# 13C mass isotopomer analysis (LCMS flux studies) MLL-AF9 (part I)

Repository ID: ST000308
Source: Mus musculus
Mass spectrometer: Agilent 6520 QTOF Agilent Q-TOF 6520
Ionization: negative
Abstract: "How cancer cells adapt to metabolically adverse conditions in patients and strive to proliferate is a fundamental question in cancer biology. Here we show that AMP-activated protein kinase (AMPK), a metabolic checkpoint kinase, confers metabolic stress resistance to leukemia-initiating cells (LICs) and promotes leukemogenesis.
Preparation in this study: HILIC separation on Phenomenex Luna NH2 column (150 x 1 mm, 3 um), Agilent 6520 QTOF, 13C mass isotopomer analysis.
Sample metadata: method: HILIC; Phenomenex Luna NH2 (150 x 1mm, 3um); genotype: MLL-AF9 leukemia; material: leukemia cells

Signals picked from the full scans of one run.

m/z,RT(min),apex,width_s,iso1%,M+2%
847.392,26.75,1.4e3,21,-,-
456.134,26.75,1.3e3,10,-,-
683.335,26.75,1.3e3,21,-,-
155.946,26.75,1.2e3,29,-,-
502.257,26.77,2.4e3,47,-,-
519.266,26.77,1.7e3,20,55,-
791.354,26.77,1.6e3,39,-,-
494.970,26.77,1.6e3,7,-,-
931.432,26.77,1.4e3,12,88,57
505.269,26.78,1.8e3,58,-,-
811.411,26.78,1.3e3,31,-,-
487.280,26.80,5.5e3,51,-,-
195.810,26.80,2.5e3,56,-,-
290.059,26.80,2.3e3,12,-,-
446.019,26.80,2.3e3,11,-,-
457.129,26.80,1.9e3,6,-,-
119.033,26.80,1.7e3,30,-,-
365.093,26.80,1.5e3,5,-,-
227.201,26.82,5.0e3,7,-,-
515.278,26.82,4.0e3,34,-,-
513.293,26.82,3.6e3,50,-,-
455.131,26.82,3.6e3,10,-,-
665.328,26.82,2.1e3,24,-,-
679.218,26.82,2.1e3,6,-,-
363.053,26.82,2.1e3,10,-,-
562.121,26.82,2.0e3,9,-,-
544.966,26.82,1.7e3,7,-,-
429.010,26.82,1.7e3,9,-,-
349.074,26.82,1.6e3,14,-,-
514.288,26.82,1.5e3,28,-,-
450.014,26.82,1.4e3,11,-,-
681.218,26.82,1.3e3,6,-,-
1032.362,26.83,2.7e3,8,43,-
458.221,26.83,2.2e3,53,-,-
401.194,26.83,2.0e3,53,-,-
429.005,26.83,1.7e3,12,-,-
509.143,26.83,1.5e3,6,-,-
480.968,26.83,1.3e3,4,-,-
461.250,26.83,1.2e3,19,-,-
265.147,26.85,4.4e3,7,-,-
